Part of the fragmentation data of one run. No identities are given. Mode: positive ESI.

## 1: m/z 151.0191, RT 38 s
66.0204/0.29|67.0218/0.04|68.0166/0.06|68.9815/1.00|69.9831/0.14|70.9794/0.15|82.0132/0.23|86.9927/0.27|96.9891/0.12|100.0274/0.04|110.0087/0.49|111.0104/0.12|112.0075/0.04|128.0183/0.25

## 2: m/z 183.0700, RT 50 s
61.0298/0.15|69.0334/1.00|73.0250/0.08|81.0349/0.09|83.0480/0.33|85.0287/0.30|87.0448/0.08|91.0531/0.21|95.0516/0.12|99.0463/0.16|107.0887/0.06|108.0780/0.04|111.0496/0.06|119.0509/0.09|123.0433/0.14|136.0712/0.11|147.0699/0.04

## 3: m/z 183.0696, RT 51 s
57.0347/0.07|61.0284/0.07|69.0340/1.00|71.0604/0.06|83.0504/0.15|85.0292/0.38|87.0429/0.07|87.0542/0.07|91.0541/0.32|95.0477/0.25|111.0412/0.05|118.0607/0.06|119.0511/0.11|123.0503/0.14|136.0773/0.14|164.0981/0.06

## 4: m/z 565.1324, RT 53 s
379.0818/0.46|391.0842/0.15|397.0940/0.20|409.0906/0.67|421.1005/0.12|427.0999/1.00|428.1076/0.23|445.1122/0.30|451.1024/0.16|457.1143/0.27|469.1096/0.28|475.1126/0.25|481.1099/0.34|493.1000/0.24|494.1224/0.16|499.1212/0.29|511.1221/0.75|512.1213/0.17|529.1349/0.66|530.1453/0.31|547.1416/0.39|548.1508/0.16

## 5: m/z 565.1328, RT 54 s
325.0619/0.22|379.0767/0.28|391.0817/0.20|397.0927/0.22|409.0898/0.55|410.0893/0.22|415.0926/0.17|427.0986/1.00|428.0993/0.23|439.1013/0.16|445.1143/0.30|451.0990/0.17|457.1073/0.25|469.1021/0.22|481.1207/0.21|493.1183/0.24|499.1228/0.41|511.1211/0.58|512.1259/0.20|529.1328/0.54|530.1417/0.17|547.1452/0.42

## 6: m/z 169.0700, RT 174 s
65.0379/0.45|67.0539/0.73|71.0475/0.07|77.0392/0.05|79.0532/0.24|81.0702/0.36|82.0719/0.10|83.0487/0.49|85.0637/0.04|91.0553/0.16|93.0349/0.21|93.0690/0.12|95.0429/0.06|95.0861/0.27|105.0731/0.11|109.0658/0.12|111.0443/1.00|112.0461/0.06|123.0792/0.14

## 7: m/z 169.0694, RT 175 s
65.0377/0.29|67.0542/0.71|71.0488/0.05|79.0527/0.21|81.0692/0.32|83.0494/0.55|84.0658/0.04|91.0526/0.06|93.0334/0.21|93.0698/0.11|94.0749/0.04|95.0851/0.23|105.0696/0.19|109.0626/0.05|111.0432/1.00|123.0770/0.07

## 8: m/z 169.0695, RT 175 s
65.0390/0.27|67.0543/0.58|68.0561/0.04|77.0362/0.08|79.0534/0.27|80.0578/0.05|81.0703/0.40|83.0488/0.46|91.0540/0.10|93.0339/0.14|93.0685/0.06|95.0868/0.16|105.0686/0.11|109.0642/0.09|111.0438/1.00|123.0793/0.13

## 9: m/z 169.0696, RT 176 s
65.0384/0.32|67.0542/0.70|77.0368/0.06|79.0533/0.23|81.0693/0.31|82.0729/0.05|83.0481/0.54|91.0537/0.08|93.0325/0.15|93.0686/0.07|95.0849/0.18|105.0697/0.10|109.0643/0.10|111.0442/1.00|112.0444/0.08|123.0790/0.11

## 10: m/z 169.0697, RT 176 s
65.0375/0.28|67.0539/0.60|68.0568/0.06|77.0382/0.05|79.0534/0.24|81.0696/0.47|83.0484/0.46|91.0534/0.05|93.0342/0.18|93.0685/0.04|95.0488/0.05|95.0847/0.24|105.0685/0.18|109.0652/0.06|111.0436/1.00|112.0471/0.07|123.0806/0.07

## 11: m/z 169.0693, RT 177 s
65.0380/0.30|67.0541/0.63|68.0573/0.04|77.0385/0.08|79.0530/0.26|81.0693/0.40|83.0493/0.49|85.0626/0.04|91.0531/0.09|93.0354/0.16|93.0680/0.07|95.0858/0.24|103.0523/0.04|105.0703/0.16|109.0646/0.08|111.0432/1.00|112.0483/0.06|123.0810/0.12

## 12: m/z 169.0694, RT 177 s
65.0385/0.20|67.0540/0.58|68.0560/0.04|71.0487/0.04|79.0547/0.24|81.0698/0.39|82.0733/0.05|83.0485/0.37|91.0541/0.09|93.0338/0.13|95.0850/0.22|103.0528/0.05|105.0694/0.13|109.0640/0.09|111.0436/1.00|112.0464/0.05|123.0785/0.08

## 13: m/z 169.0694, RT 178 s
65.0382/0.28|67.0541/0.54|71.0480/0.04|77.0387/0.06|79.0549/0.22|81.0685/0.32|83.0484/0.52|91.0537/0.06|93.0348/0.16|93.0696/0.07|95.0859/0.18|103.0529/0.04|105.0689/0.12|109.0680/0.06|111.0439/1.00|112.0468/0.05|123.0803/0.08

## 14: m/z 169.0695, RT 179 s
65.0388/0.31|67.0537/0.70|71.0486/0.06|77.0383/0.08|79.0537/0.24|81.0344/0.04|81.0691/0.39|83.0479/0.55|91.0535/0.12|93.0332/0.16|95.0865/0.21|105.0704/0.15|109.0652/0.09|111.0433/1.00|112.0477/0.05|123.0796/0.06

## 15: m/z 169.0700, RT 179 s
65.0380/0.29|67.0539/0.52|71.0488/0.06|77.0390/0.06|79.0543/0.24|81.0690/0.37|83.0492/0.40|91.0530/0.07|93.0343/0.13|93.0680/0.06|95.0853/0.21|105.0698/0.16|109.0630/0.07|111.0436/1.00|112.0467/0.07|123.0779/0.08

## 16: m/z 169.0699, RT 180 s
65.0389/0.31|67.0537/0.67|71.0486/0.05|77.0386/0.08|79.0539/0.29|81.0706/0.42|83.0486/0.57|91.0534/0.07|93.0338/0.21|93.0687/0.06|95.0481/0.05|95.0865/0.15|105.0721/0.11|109.0647/0.07|111.0442/1.00|112.0478/0.05|123.0801/0.07

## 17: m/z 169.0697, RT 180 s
65.0387/0.30|67.0538/0.77|71.0486/0.04|77.0375/0.09|79.0534/0.28|81.0698/0.39|83.0480/0.56|93.0332/0.16|93.0713/0.06|95.0852/0.23|105.0696/0.18|109.0654/0.09|111.0441/1.00|112.0470/0.06|123.0818/0.10

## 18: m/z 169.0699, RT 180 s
65.0385/0.27|67.0547/0.57|71.0480/0.05|77.0380/0.06|79.0545/0.21|81.0692/0.34|83.0488/0.44|91.0555/0.06|93.0342/0.13|93.0720/0.05|95.0856/0.19|105.0696/0.19|109.0635/0.08|111.0435/1.00|112.0470/0.05

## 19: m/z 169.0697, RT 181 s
65.0382/0.27|67.0541/0.68|71.0515/0.04|77.0371/0.07|79.0541/0.35|81.0698/0.48|83.0492/0.51|84.0527/0.06|91.0554/0.08|93.0335/0.13|93.0707/0.05|95.0858/0.28|103.0525/0.06|105.0690/0.16|109.0640/0.07|111.0444/1.00|112.0464/0.08|123.0798/0.07

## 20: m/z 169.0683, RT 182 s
65.0391/0.25|67.0539/0.69|68.0572/0.05|71.0484/0.06|77.0376/0.08|79.0534/0.21|81.0695/0.41|83.0494/0.47|84.0511/0.04|91.0539/0.08|93.0320/0.16|95.0845/0.22|105.0693/0.15|109.0665/0.08|111.0431/1.00|112.0481/0.06|123.0827/0.07

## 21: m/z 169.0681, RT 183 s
65.0387/0.31|67.0541/0.80|68.0581/0.04|71.0483/0.07|77.0386/0.10|79.0539/0.24|81.0329/0.04|81.0691/0.45|83.0487/0.50|91.0543/0.10|93.0335/0.19|93.0703/0.05|95.0851/0.24|105.0698/0.12|109.0632/0.07|111.0440/1.00|112.0495/0.09|123.0800/0.10

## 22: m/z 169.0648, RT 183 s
65.0385/0.22|67.0543/0.51|77.0391/0.05|79.0545/0.25|81.0701/0.36|83.0491/0.44|91.0541/0.09|93.0332/0.18|93.0696/0.05|95.0495/0.05|95.0855/0.20|98.0343/0.04|105.0702/0.17|109.0637/0.08|111.0441/1.00|112.0461/0.05|123.0784/0.09

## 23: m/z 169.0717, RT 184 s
65.0384/0.24|67.0542/0.47|68.0581/0.04|79.0542/0.25|81.0695/0.39|83.0486/0.47|91.0537/0.07|93.0339/0.15|93.0685/0.06|95.0854/0.22|98.0365/0.05|103.0554/0.06|105.0694/0.13|109.0649/0.10|111.0440/1.00|112.0461/0.07|123.0788/0.07

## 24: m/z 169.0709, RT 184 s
65.0389/0.29|67.0543/0.64|77.0387/0.10|79.0541/0.30|81.0322/0.05|81.0695/0.40|83.0493/0.64|91.0553/0.09|93.0331/0.20|93.0713/0.05|95.0856/0.22|98.0379/0.05|105.0701/0.16|109.0676/0.05|111.0444/1.00|112.0463/0.06|123.0789/0.13

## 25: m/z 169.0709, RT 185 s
65.0390/0.26|67.0543/0.58|77.0385/0.06|79.0539/0.23|81.0694/0.36|83.0490/0.40|91.0556/0.05|93.0341/0.13|93.0706/0.05|95.0854/0.21|105.0683/0.15|109.0671/0.06|111.0435/1.00|123.0794/0.06

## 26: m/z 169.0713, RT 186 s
65.0377/0.24|67.0545/0.54|77.0388/0.06|79.0545/0.22|81.0689/0.37|83.0492/0.46|91.0530/0.10|93.0339/0.15|93.0681/0.04|95.0849/0.19|103.0517/0.04|105.0686/0.13|109.0658/0.07|111.0444/1.00|112.0486/0.05|123.0781/0.07

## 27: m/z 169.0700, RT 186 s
65.0394/0.24|67.0539/0.68|68.0590/0.04|77.0367/0.09|79.0543/0.23|81.0692/0.51|83.0482/0.57|91.0544/0.06|93.0339/0.13|93.0688/0.05|95.0512/0.04|95.0853/0.23|103.0521/0.07|105.0690/0.12|109.0661/0.08|111.0445/1.00|112.0485/0.06|123.0832/0.05

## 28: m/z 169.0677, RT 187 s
65.0388/0.27|67.0543/0.52|71.0497/0.05|77.0390/0.04|79.0536/0.25|81.0698/0.33|83.0489/0.50|91.0539/0.08|93.0338/0.12|93.0695/0.08|95.0850/0.17|105.0707/0.10|109.0644/0.07|111.0441/1.00|112.0474/0.07|123.0806/0.09

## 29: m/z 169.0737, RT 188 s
65.0392/0.23|67.0543/0.69|71.0491/0.06|77.0383/0.09|79.0536/0.32|81.0708/0.38|83.0493/0.50|91.0527/0.11|93.0359/0.14|93.0692/0.06|95.0477/0.05|95.0860/0.24|103.0541/0.05|105.0710/0.13|109.0650/0.07|111.0440/1.00|112.0453/0.06|123.0784/0.07

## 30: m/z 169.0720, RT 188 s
65.0386/0.34|67.0541/0.65|71.0479/0.06|77.0384/0.05|79.0538/0.26|81.0697/0.36|83.0492/0.51|91.0546/0.12|93.0326/0.13|93.0681/0.05|95.0855/0.21|103.0531/0.05|105.0709/0.14|109.0647/0.08|111.0439/1.00|112.0470/0.06|123.0791/0.09

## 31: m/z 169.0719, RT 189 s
65.0378/0.26|67.0545/0.70|77.0396/0.09|79.0538/0.32|81.0699/0.36|83.0490/0.58|91.0536/0.09|93.0332/0.13|93.0693/0.06|95.0859/0.21|105.0687/0.16|109.0657/0.05|111.0445/1.00|112.0464/0.06|123.0804/0.08

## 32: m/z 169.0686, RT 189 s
65.0386/0.27|67.0545/0.57|77.0385/0.08|79.0539/0.28|81.0699/0.36|83.0490/0.58|91.0544/0.08|93.0331/0.18|95.0469/0.05|95.0855/0.21|105.0686/0.17|109.0646/0.08|111.0444/1.00|112.0482/0.05|123.0812/0.10

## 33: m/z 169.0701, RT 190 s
65.0388/0.29|67.0541/0.61|71.0492/0.06|77.0383/0.06|79.0540/0.23|81.0697/0.32|83.0487/0.48|91.0548/0.10|93.0341/0.15|95.0854/0.17|103.0576/0.04|105.0684/0.11|109.0634/0.07|111.0440/1.00|112.0469/0.04|123.0808/0.08

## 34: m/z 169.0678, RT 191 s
65.0386/0.28|67.0540/0.61|77.0376/0.07|79.0544/0.21|81.0695/0.44|83.0491/0.49|91.0548/0.09|93.0345/0.13|93.0690/0.05|95.0864/0.15|103.0545/0.05|105.0710/0.13|109.0655/0.07|111.0437/1.00|112.0460/0.06|123.0805/0.06

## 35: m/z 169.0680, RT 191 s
65.0393/0.29|67.0543/0.59|77.0386/0.05|79.0535/0.28|81.0695/0.34|83.0485/0.57|91.0527/0.10|93.0341/0.13|93.0682/0.05|95.0843/0.22|105.0691/0.17|109.0648/0.07|111.0439/1.00|112.0471/0.05|123.0801/0.08

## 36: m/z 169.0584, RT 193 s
65.0393/0.24|67.0541/0.59|71.0497/0.06|77.0386/0.07|79.0546/0.27|81.0697/0.45|83.0489/0.47|91.0532/0.09|93.0339/0.18|93.0708/0.05|95.0851/0.19|105.0702/0.17|109.0664/0.06|111.0445/1.00|112.0474/0.06|123.0812/0.07

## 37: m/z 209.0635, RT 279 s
67.0543/0.16|77.0367/0.07|79.0549/0.14|83.0483/0.06|91.0540/0.26|93.0671/0.12|94.0767/0.06|95.0132/1.00|95.0843/0.11|97.0184/0.06|105.0452/0.06|105.0697/0.17|107.0863/0.09|111.0465/0.08|115.0550/0.10|117.0690/0.22|119.0831/0.12|129.0686/0.11|145.0637/0.09|146.1028/0.07|147.0804/0.07|173.0564/0.08

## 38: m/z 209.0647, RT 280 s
53.0343/0.06|65.0382/0.05|67.0544/0.08|69.0684/0.06|77.0369/0.08|79.0550/0.14|81.0357/0.06|91.0555/0.21|93.0685/0.16|95.0129/1.00|96.0144/0.06|103.0547/0.10|105.0712/0.09|107.0857/0.07|117.0704/0.11|119.0813/0.06|129.0782/0.05|133.0701/0.06|145.0642/0.21|147.0792/0.12|148.0724/0.05|173.0605/0.09

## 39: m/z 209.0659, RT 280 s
67.0544/0.07|77.0369/0.04|79.0522/0.12|80.0624/0.04|91.0553/0.17|93.0712/0.10|95.0132/1.00|95.0827/0.08|96.0158/0.05|105.0687/0.12|107.0516/0.06|117.0701/0.14|119.0854/0.11|131.0438/0.06|133.0681/0.04|135.0790/0.05|143.0821/0.04|145.0626/0.16|147.0786/0.06|148.0878/0.05

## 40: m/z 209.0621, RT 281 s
67.0570/0.05|79.0569/0.05|81.0700/0.06|91.0576/0.06|93.0708/0.04|95.0131/1.00|96.0111/0.04|103.0527/0.04|105.0691/0.07|115.0517/0.05|116.0649/0.04|117.0684/0.13|119.0818/0.10|121.0660/0.04|145.0650/0.17|151.1319/0.04|173.0591/0.08

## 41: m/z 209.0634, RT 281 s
67.0563/0.05|79.0541/0.08|91.0507/0.12|93.0692/0.05|95.0136/1.00|96.0151/0.07|105.0685/0.08|106.0740/0.05|107.0861/0.07|115.0524/0.10|117.0690/0.15|119.0845/0.05|129.0727/0.05|145.0619/0.15|173.0574/0.06

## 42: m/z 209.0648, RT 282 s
67.0528/0.06|77.0405/0.05|91.0560/0.14|95.0120/1.00|96.0130/0.06|105.0724/0.13|107.0854/0.07|115.0524/0.06|117.0708/0.19|119.0818/0.05|129.0599/0.05|145.0633/0.13|146.0656/0.06|147.0717/0.05|173.0569/0.09

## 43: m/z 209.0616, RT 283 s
67.0531/0.05|81.0463/0.06|81.0684/0.04|91.0535/0.18|92.0583/0.06|95.0126/1.00|95.0562/0.05|96.0141/0.11|105.0733/0.07|111.0453/0.05|115.0534/0.09|116.0586/0.06|117.0690/0.17|119.0860/0.04|135.0750/0.04|145.0646/0.14|145.1026/0.05|147.0773/0.06|161.1244/0.05|173.0538/0.07

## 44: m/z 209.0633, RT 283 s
67.0585/0.12|69.0685/0.08|79.0546/0.06|91.0586/0.09|92.0761/0.04|93.0696/0.09|95.0135/1.00|96.0146/0.05|105.0689/0.06|107.0502/0.04|107.0836/0.05|115.0537/0.07|117.0704/0.12|145.0634/0.21|165.0977/0.06|173.0599/0.05

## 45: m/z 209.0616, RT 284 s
65.0423/0.04|79.0528/0.13|91.0550/0.19|93.0686/0.08|95.0139/1.00|96.0625/0.05|107.0479/0.04|107.0811/0.08|109.1188/0.05|111.0461/0.05|117.0683/0.15|119.0919/0.06|120.0874/0.07|128.0579/0.06|135.0763/0.05|145.0668/0.22|146.0672/0.07|173.0601/0.08

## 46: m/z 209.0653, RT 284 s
77.0391/0.06|79.0525/0.08|91.0542/0.22|93.0696/0.06|95.0128/1.00|96.0164/0.09|105.0709/0.18|107.0880/0.07|108.0876/0.05|111.0425/0.06|115.0523/0.13|117.0711/0.20|118.0723/0.11|128.0645/0.06|129.0637/0.08|137.0889/0.06|145.0620/0.14|145.0864/0.10|146.0716/0.07|151.0765/0.06|161.1289/0.07|173.0605/0.13

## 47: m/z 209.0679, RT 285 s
67.0529/0.09|79.0522/0.20|81.0701/0.05|91.0536/0.10|93.0650/0.05|95.0132/1.00|107.0516/0.05|115.0555/0.17|117.0676/0.10|125.0936/0.04|145.0662/0.16|145.1136/0.05|147.0801/0.04|162.0547/0.04|173.0721/0.05

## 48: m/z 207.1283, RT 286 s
67.0544/0.11|69.0721/0.04|77.0375/0.07|79.0542/0.18|81.0313/0.04|91.0552/0.33|92.0583/0.04|93.0705/0.14|95.0127/1.00|95.0856/0.07|105.0729/0.15|107.0853/0.08|111.0468/0.04|117.0679/0.17|119.0922/0.10|121.0981/0.09|128.0594/0.06|129.0645/0.04|143.0840/0.04|145.0689/0.13|147.0781/0.06|173.0600/0.09

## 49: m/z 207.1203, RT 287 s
67.0170/0.04|67.0537/0.13|77.0385/0.06|79.0536/0.13|81.0675/0.09|83.0481/0.05|91.0542/0.22|93.0685/0.17|95.0116/1.00|95.0844/0.13|103.0520/0.06|105.0708/0.20|109.0626/0.06|109.1084/0.07|111.0429/0.10|115.0503/0.06|117.0729/0.14|119.0852/0.14|145.0629/0.18|161.1059/0.04|173.0559/0.10|173.0925/0.05

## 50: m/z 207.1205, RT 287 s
67.0545/0.12|69.0366/0.05|69.0700/0.12|77.0376/0.06|79.0536/0.16|81.0720/0.10|91.0529/0.27|93.0704/0.27|95.0125/1.00|95.0469/0.12|95.0860/0.13|105.0692/0.24|111.0432/0.08|115.0536/0.08|117.0687/0.14|119.0858/0.19|120.0877/0.05|128.0615/0.08|129.0693/0.06|133.0988/0.04|145.0669/0.16|173.0546/0.07

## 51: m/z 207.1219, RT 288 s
51.9365/0.10|67.0548/0.14|69.0690/0.08|79.0537/0.24|81.0690/0.14|83.0472/0.07|91.0532/0.34|92.0561/0.08|93.0706/0.20|95.0134/1.00|95.0854/0.08|105.0693/0.14|106.0741/0.08|107.0537/0.07|107.0845/0.17|111.0471/0.07|115.0541/0.08|117.0686/0.18|119.0855/0.21|130.0890/0.07|141.0719/0.06|145.0631/0.23

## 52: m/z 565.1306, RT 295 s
337.0864/0.18|379.0845/0.42|391.0839/0.23|397.0950/0.28|409.0926/0.64|410.0930/0.18|415.1024/0.18|427.1052/1.00|428.1034/0.22|439.1098/0.17|445.1077/0.26|457.1125/0.26|469.1080/0.34|475.1188/0.18|481.1129/0.33|493.1071/0.18|499.1176/0.40|511.1201/0.62|512.1140/0.18|529.1349/0.47|530.1400/0.18|547.1380/0.43

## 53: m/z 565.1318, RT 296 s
325.0686/0.17|337.0767/0.19|379.0768/0.34|391.0826/0.30|397.0915/0.24|409.0885/0.86|410.0932/0.23|427.0987/1.00|428.1124/0.32|439.1016/0.26|445.1044/0.47|457.1107/0.32|469.1032/0.37|481.1101/0.30|493.1063/0.23|499.1221/0.38|511.1210/0.85|512.1206/0.34|529.1335/0.79|530.1232/0.17|547.1382/0.58|548.1387/0.24

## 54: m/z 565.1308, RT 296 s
325.0652/0.21|379.0820/0.45|397.0928/0.30|409.0913/0.71|410.1044/0.34|421.0915/0.20|427.1015/1.00|428.1019/0.28|439.1087/0.21|445.1105/0.48|451.1144/0.18|457.1108/0.49|469.1131/0.40|470.1123/0.16|481.1161/0.42|499.1232/0.37|511.1211/0.81|512.1250/0.37|529.1304/0.65|530.1333/0.32|547.1442/0.53|548.1427/0.27

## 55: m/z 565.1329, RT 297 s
325.0728/0.21|379.0786/0.42|391.0855/0.17|397.0932/0.26|409.0926/0.67|410.0943/0.17|427.1024/1.00|428.1137/0.24|439.1003/0.16|445.1116/0.36|446.1150/0.18|457.1115/0.39|469.1129/0.44|475.1080/0.17|481.1125/0.31|493.1112/0.25|499.1169/0.40|511.1240/0.79|512.1243/0.21|529.1295/0.75|530.1284/0.29|547.1447/0.50

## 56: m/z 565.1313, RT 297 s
325.0703/0.21|379.0825/0.46|391.0756/0.24|397.0909/0.55|409.0942/0.69|410.0953/0.24|421.0950/0.17|427.1025/1.00|439.1044/0.20|445.1104/0.63|451.1039/0.18|457.1133/0.51|469.1126/0.45|470.1149/0.17|481.1149/0.37|493.1129/0.32|499.1269/0.50|511.1193/0.67|512.1297/0.17|529.1346/0.88|530.1346/0.29|547.1505/0.62

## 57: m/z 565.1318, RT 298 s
379.0836/0.53|391.0816/0.27|397.0938/0.32|409.0916/0.88|410.0966/0.22|415.1055/0.20|421.0866/0.25|427.1036/0.98|428.1058/0.29|439.1061/0.27|445.1070/0.66|451.0993/0.20|457.1118/0.54|469.1135/0.47|481.1117/0.49|493.1108/0.46|499.1241/0.44|511.1230/0.82|512.1188/0.25|529.1319/1.00|530.1374/0.33|547.1456/0.94

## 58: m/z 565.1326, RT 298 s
355.0793/0.17|379.0803/0.41|391.0832/0.19|397.0925/0.33|409.0910/0.91|410.1015/0.22|415.0994/0.22|427.1013/1.00|428.1063/0.30|445.1111/0.50|446.1123/0.24|451.1023/0.24|457.1157/0.37|469.1167/0.42|481.1084/0.45|493.1161/0.23|499.1198/0.49|511.1241/0.77|512.1302/0.25|529.1340/0.82|530.1398/0.23|547.1422/0.73

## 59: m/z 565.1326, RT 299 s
355.0808/0.22|379.0786/0.41|391.0817/0.23|397.0907/0.34|409.0923/0.86|415.1027/0.21|427.1039/1.00|428.1017/0.24|439.1060/0.22|445.1117/0.48|457.1066/0.38|469.1133/0.53|475.1112/0.20|481.1137/0.30|493.1129/0.36|499.1223/0.52|511.1200/0.78|512.1201/0.22|529.1345/0.91|530.1385/0.29|547.1420/0.62|548.1554/0.20

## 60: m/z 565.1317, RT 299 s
325.0685/0.17|355.0769/0.19|379.0804/0.38|391.0797/0.21|397.0974/0.28|409.0912/0.74|410.0983/0.22|427.1002/1.00|428.1042/0.32|439.0995/0.19|445.1097/0.44|451.1011/0.20|457.1157/0.35|469.1160/0.41|481.1121/0.51|493.1146/0.26|499.1276/0.41|511.1209/0.75|512.1249/0.27|529.1345/0.82|530.1383/0.28|547.1418/0.60

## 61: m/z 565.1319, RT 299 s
325.0706/0.22|355.0787/0.18|379.0806/0.42|391.0832/0.21|397.0885/0.32|409.0917/0.85|410.0926/0.28|427.1016/1.00|428.1070/0.23|439.1012/0.22|445.1133/0.45|451.1039/0.23|457.1091/0.42|469.1139/0.37|481.1147/0.35|493.1137/0.29|499.1229/0.45|511.1216/0.69|512.1270/0.23|529.1296/0.78|530.1349/0.32|547.1429/0.62

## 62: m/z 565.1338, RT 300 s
325.0709/0.17|379.0790/0.38|391.0774/0.21|397.0928/0.28|409.0909/0.75|410.0951/0.21|427.1027/1.00|428.1052/0.23|445.1109/0.34|451.1045/0.19|457.1123/0.27|469.1107/0.39|475.1183/0.16|481.1123/0.33|493.1117/0.23|499.1195/0.44|511.1243/0.59|512.1255/0.24|529.1346/0.67|530.1335/0.16|547.1433/0.62|548.1431/0.23

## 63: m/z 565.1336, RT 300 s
325.0712/0.19|379.0819/0.39|391.0771/0.21|397.0883/0.27|409.0896/0.85|410.0903/0.27|427.1013/1.00|428.1013/0.28|439.0983/0.15|445.1109/0.37|457.1064/0.39|469.1133/0.31|475.1134/0.19|481.1106/0.30|493.1109/0.29|499.1182/0.39|511.1235/0.71|512.1250/0.16|529.1302/0.76|530.1343/0.25|547.1429/0.48|548.1500/0.20

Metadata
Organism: Eremophila physocalyx
Instrument: micrOTOF-Q II
Preparation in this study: Leaf material extracted (weight normalised), 50% acetonitrile extract, LC-MS/MS on micrOTOF-Q II, used for feature-based molecular networking.
This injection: setting: eremean; material: leaf extract; phylogenetic clade: h10
Dataset: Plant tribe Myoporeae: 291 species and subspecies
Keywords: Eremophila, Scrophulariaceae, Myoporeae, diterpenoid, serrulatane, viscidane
